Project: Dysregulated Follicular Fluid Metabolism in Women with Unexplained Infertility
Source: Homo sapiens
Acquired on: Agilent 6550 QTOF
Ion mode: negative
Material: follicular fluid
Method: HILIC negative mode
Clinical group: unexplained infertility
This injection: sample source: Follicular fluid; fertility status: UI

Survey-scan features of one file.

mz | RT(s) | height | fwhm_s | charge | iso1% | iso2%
575.0138 | 320 | 1.2e3 | 11 | - | - | -
643.0180 | 320 | 1.2e3 | 20 | - | - | -
553.0084 | 320 | 9.9e2 | 18 | - | - | -
671.4590 | 322 | 2.9e3 | 20 | - | - | -
645.4431 | 322 | 2.9e3 | 20 | - | - | -
261.0035 | 322 | 2.6e3 | 30 | - | - | -
111.0062 | 322 | 2.1e3 | 46 | - | - | -
309.1138 | 322 | 2.0e3 | 39 | - | - | -
685.4746 | 322 | 2.0e3 | 17 | - | - | -
274.0481 | 322 | 1.8e3 | 37 | - | - | -
347.0819 | 322 | 1.7e3 | 30 | - | - | -
827.0372 | 322 | 1.7e3 | 40 | - | - | -
745.0259 | 322 | 1.7e3 | 89 | - | - | -
802.0354 | 322 | 1.6e3 | 35 | - | - | -
691.0217 | 322 | 1.5e3 | 46 | - | - | -
665.0286 | 322 | 1.5e3 | 24 | - | - | -
870.0376 | 322 | 1.5e3 | 41 | - | - | -
888.0431 | 322 | 1.5e3 | 41 | - | - | -
770.0372 | 322 | 1.2e3 | 37 | - | - | -
629.0225 | 322 | 1.2e3 | 24 | - | - | -
699.4907 | 322 | 1.2e3 | 14 | - | - | -
513.0105 | 322 | 1.1e3 | 30 | - | - | -
659.4588 | 325 | 2.9e3 | 17 | - | - | -
881.5136 | 325 | 2.6e3 | 17 | - | - | -
943.5015 | 325 | 2.2e3 | 14 | - | - | -
265.0529 | 325 | 2.0e3 | 31 | - | - | -
370.0868 | 325 | 1.8e3 | 46 | - | - | -
729.0266 | 325 | 1.6e3 | 111 | - | - | -
822.0372 | 325 | 1.4e3 | 42 | - | - | -
766.0209 | 325 | 1.3e3 | 20 | - | - | -
810.5208 | 325 | 1.3e3 | 13 | - | - | -
704.0269 | 325 | 1.2e3 | 35 | - | - | -
573.0181 | 325 | 1.0e3 | 24 | - | - | -
670.0290 | 325 | 9.7e2 | 18 | - | - | -
685.0088 | 336 | 6.8e2 | 19 | - | - | -
502.8442 | 336 | 6.3e2 | 12 | - | - | -
870.5349 | 336 | 5.3e2 | 22 | - | - | -
869.0125 | 336 | 4.8e2 | 19 | - | - | -
722.0152 | 336 | 4.6e2 | 24 | - | - | -
376.8993 | 340 | 2.9e3 | 19 | - | - | -
444.8862 | 340 | 2.3e3 | 19 | - | - | -
714.8348 | 340 | 2.3e3 | 19 | - | - | -
512.8725 | 340 | 2.2e3 | 19 | - | - | -
928.8253 | 340 | 2.1e3 | 14 | - | - | -
782.8226 | 340 | 1.9e3 | 16 | - | - | -
291.0978 | 340 | 1.8e3 | 16 | - | - | -
171.0160 | 340 | 1.8e3 | 27 | - | - | -
850.8090 | 340 | 1.3e3 | 14 | - | - | -
716.8327 | 340 | 1.2e3 | 14 | - | - | -
609.5497 | 340 | 1.2e3 | 26 | - | - | -
648.8451 | 340 | 1.1e3 | 19 | - | - | -
432.8597 | 340 | 9.8e2 | 19 | - | - | -
918.7975 | 340 | 8.6e2 | 14 | - | - | -
549.3470 | 340 | 8.1e2 | 12 | - | - | -
986.7847 | 340 | 8.0e2 | 14 | - | - | -
228.8990 | 340 | 7.7e2 | 28 | - | - | -
172.9384 | 340 | 7.6e2 | 19 | - | - | -
364.8727 | 340 | 7.3e2 | 19 | - | - | -
636.8212 | 340 | 7.2e2 | 19 | - | - | -
192.9874 | 340 | 6.7e2 | 19 | - | - | -
500.8466 | 340 | 6.6e2 | 24 | - | - | -
568.8330 | 340 | 6.3e2 | 22 | - | - | -
366.8693 | 340 | 5.7e2 | 22 | - | - | -
170.9413 | 343 | 2.2e3 | 22 | - | - | -
653.2643 | 343 | 1.8e3 | 14 | - | - | -
580.8598 | 343 | 1.7e3 | 19 | - | - | -
996.8111 | 343 | 1.6e3 | 14 | - | - | -
581.5196 | 343 | 1.4e3 | 16 | - | - | -
296.8860 | 343 | 1.3e3 | 28 | - | - | -
372.0379 | 343 | 1.1e3 | 37 | - | - | -
781.0131 | 343 | 6.7e2 | 20 | - | - | -
915.5849 | 343 | 6.6e2 | 19 | - | - | -
964.0132 | 343 | 5.0e2 | 22 | - | - | -
162.9983 | 343 | 4.3e2 | 17 | - | - | -
298.8827 | 345 | 7.4e2 | 27 | - | - | -
465.2444 | 352 | 1.5e3 | 9 | - | - | -
147.0417 | 352 | 1.1e3 | 11 | - | - | -
850.0269 | 352 | 5.6e2 | 21 | - | - | -
837.0301 | 355 | 7.1e2 | 11 | - | - | -
858.6696 | 355 | 4.3e2 | 10 | - | - | -
971.0363 | 357 | 6.6e2 | 16 | - | - | -
125.8968 | 359 | 1.4e3 | 82 | - | - | -
619.2818 | 359 | 1.4e3 | 6 | - | - | -
797.0217 | 359 | 8.6e2 | 47 | - | - | -
485.2175 | 359 | 7.1e2 | 11 | - | - | -
774.0249 | 359 | 6.8e2 | 24 | - | - | -
157.0088 | 359 | 6.8e2 | 29 | - | - | -
828.0266 | 359 | 6.0e2 | 22 | - | - | -
862.5318 | 359 | 5.8e2 | 16 | - | - | -
673.0252 | 359 | 5.8e2 | 17 | - | - | -
792.0185 | 359 | 5.4e2 | 17 | - | - | -
649.0164 | 359 | 5.4e2 | 39 | - | - | -
429.2614 | 360 | 1.1e3 | 9 | - | - | -
595.2832 | 360 | 9.7e2 | 5 | - | - | -
843.0307 | 360 | 9.0e2 | 42 | - | - | -
144.0430 | 360 | 8.7e2 | 13 | - | - | -
767.0240 | 360 | 7.8e2 | 25 | - | - | -
188.0427 | 360 | 7.5e2 | 9 | - | - | -
713.0103 | 360 | 7.1e2 | 18 | - | - | -
220.0609 | 360 | 6.2e2 | 5 | - | - | -
986.0321 | 360 | 5.9e2 | 15 | - | - | -
888.5400 | 360 | 5.8e2 | 6 | - | - | -
257.0655 | 361 | 2.6e3 | 17 | - | - | -
144.9646 | 361 | 2.1e3 | 9 | - | - | -
505.2317 | 361 | 1.8e3 | 5 | - | - | -
433.2305 | 361 | 1.7e3 | 5 | - | - | -
419.1475 | 361 | 1.3e3 | 28 | - | - | -
119.0149 | 361 | 1.1e3 | 76 | - | - | -
115.0182 | 361 | 9.9e2 | 18 | - | - | -
835.0341 | 361 | 8.1e2 | 32 | - | - | -
897.0283 | 361 | 7.9e2 | 50 | - | - | -
732.0347 | 361 | 7.7e2 | 22 | - | - | -
853.0293 | 361 | 7.7e2 | 44 | - | - | -
939.0426 | 361 | 7.2e2 | 9 | - | - | -
297.0234 | 361 | 7.1e2 | 9 | - | - | -
952.0373 | 361 | 7.0e2 | 32 | - | - | -
769.0126 | 361 | 7.0e2 | 28 | - | - | -
839.0235 | 361 | 6.6e2 | 15 | - | - | -
776.0218 | 361 | 6.5e2 | 31 | - | - | -
583.2502 | 361 | 6.1e2 | 5 | - | - | -
787.0339 | 361 | 6.1e2 | 23 | - | - | -
881.0191 | 361 | 6.0e2 | 7 | - | - | -
202.0509 | 362 | 1.9e3 | 13 | - | - | -
193.0499 | 362 | 1.9e3 | 18 | - | - | -
197.0031 | 362 | 1.6e3 | 5 | - | - | -
509.2699 | 362 | 1.5e3 | 5 | - | - | -
409.2293 | 362 | 9.2e2 | 5 | - | - | -
858.0289 | 362 | 8.9e2 | 32 | - | - | -
174.0551 | 362 | 8.5e2 | 32 | - | - | -
795.0154 | 362 | 7.5e2 | 26 | - | - | -
743.0199 | 362 | 7.4e2 | 53 | - | - | -
982.0430 | 362 | 7.3e2 | 28 | - | - | -
914.0500 | 362 | 7.1e2 | 11 | - | - | -
653.0246 | 362 | 6.9e2 | 15 | - | - | -
731.0305 | 362 | 6.8e2 | 22 | - | - | -
659.0167 | 362 | 6.5e2 | 30 | - | - | -
803.0290 | 362 | 6.5e2 | 28 | - | - | -
761.0365 | 362 | 6.4e2 | 22 | - | - | -
816.0279 | 362 | 6.2e2 | 29 | - | - | -
818.5368 | 362 | 6.0e2 | 13 | 2 | 129 | -
495.2910 | 362 | 5.5e2 | 5 | - | - | -
145.0471 | 364 | 2.3e3 | 12 | - | - | -
309.1135 | 364 | 1.3e3 | 26 | - | - | -
327.1389 | 364 | 1.2e3 | 15 | - | - | -
869.0263 | 364 | 1.0e3 | 36 | - | - | -
929.0275 | 364 | 9.9e2 | 42 | 1 | 81 | -
927.0400 | 364 | 9.6e2 | 52 | - | - | -
261.0841 | 364 | 9.4e2 | 14 | - | - | -
945.0345 | 364 | 8.9e2 | 35 | 1 | 87 | 105
992.0410 | 364 | 8.8e2 | 21 | 1 | 90 | 79
865.0287 | 364 | 8.7e2 | 44 | - | - | -
985.0350 | 364 | 8.5e2 | 51 | 1 | 92 | 106
957.0426 | 364 | 8.5e2 | 37 | - | - | -
974.0429 | 364 | 8.4e2 | 23 | - | - | -
922.0423 | 364 | 8.3e2 | 11 | - | - | -
959.0374 | 364 | 8.3e2 | 26 | 1 | 84 | 79
907.0409 | 364 | 8.2e2 | 32 | - | - | -
687.0220 | 364 | 7.8e2 | 19 | - | - | -
898.0376 | 364 | 7.7e2 | 40 | - | - | -
978.0433 | 364 | 7.6e2 | 22 | - | - | -
917.0644 | 364 | 7.3e2 | 26 | - | - | -
746.0284 | 364 | 7.1e2 | 23 | - | - | -
256.0554 | 364 | 6.8e2 | 8 | - | - | -
841.0298 | 364 | 6.6e2 | 21 | - | - | -
774.0367 | 364 | 6.4e2 | 20 | - | - | -
889.0473 | 364 | 6.3e2 | 25 | - | - | -
715.0224 | 364 | 6.2e2 | 34 | - | - | -
734.0221 | 364 | 6.0e2 | 18 | - | - | -
670.0223 | 364 | 6.0e2 | 29 | - | - | -
788.0322 | 364 | 6.0e2 | 28 | - | - | -
699.0244 | 364 | 5.6e2 | 15 | - | - | -
830.0202 | 364 | 5.1e2 | 25 | - | - | -
545.3441 | 367 | 2.8e3 | 23 | 1 | 35 | -
142.0635 | 367 | 2.5e3 | 11 | - | - | -
207.0451 | 367 | 1.7e3 | 21 | - | - | -
283.0256 | 367 | 1.6e3 | 28 | - | - | -
181.0684 | 367 | 1.5e3 | 22 | - | - | -
518.3164 | 367 | 1.3e3 | 20 | - | - | -
276.0730 | 367 | 1.1e3 | 22 | - | - | -
937.0248 | 367 | 1.0e3 | 46 | - | - | -
516.3154 | 367 | 9.5e2 | 26 | - | - | -
845.0303 | 367 | 9.4e2 | 30 | 1 | 78 | -
999.0330 | 367 | 9.3e2 | 64 | - | - | -
903.0372 | 367 | 9.0e2 | 23 | 1 | 75 | 96
883.0306 | 367 | 8.9e2 | 60 | - | - | -
975.0371 | 367 | 8.7e2 | 61 | 1 | 85 | 104
949.0405 | 367 | 8.7e2 | 37 | - | - | -
971.0431 | 367 | 8.7e2 | 37 | 1 | 79 | -
921.0347 | 367 | 8.6e2 | 50 | - | - | -
943.0419 | 367 | 8.6e2 | 21 | - | - | -
934.0386 | 367 | 8.4e2 | 31 | - | - | -
989.0399 | 367 | 8.3e2 | 25 | 1 | 84 | 92
781.0308 | 367 | 8.2e2 | 35 | - | - | -
758.0232 | 367 | 8.0e2 | 51 | - | - | -
895.0342 | 367 | 8.0e2 | 40 | - | - | -
307.1143 | 367 | 8.0e2 | 13 | - | - | -
861.0248 | 367 | 7.9e2 | 40 | - | - | -
854.0311 | 367 | 7.9e2 | 26 | - | - | -
970.0292 | 367 | 7.8e2 | 26 | - | - | -
907.0251 | 367 | 7.7e2 | 32 | - | - | -
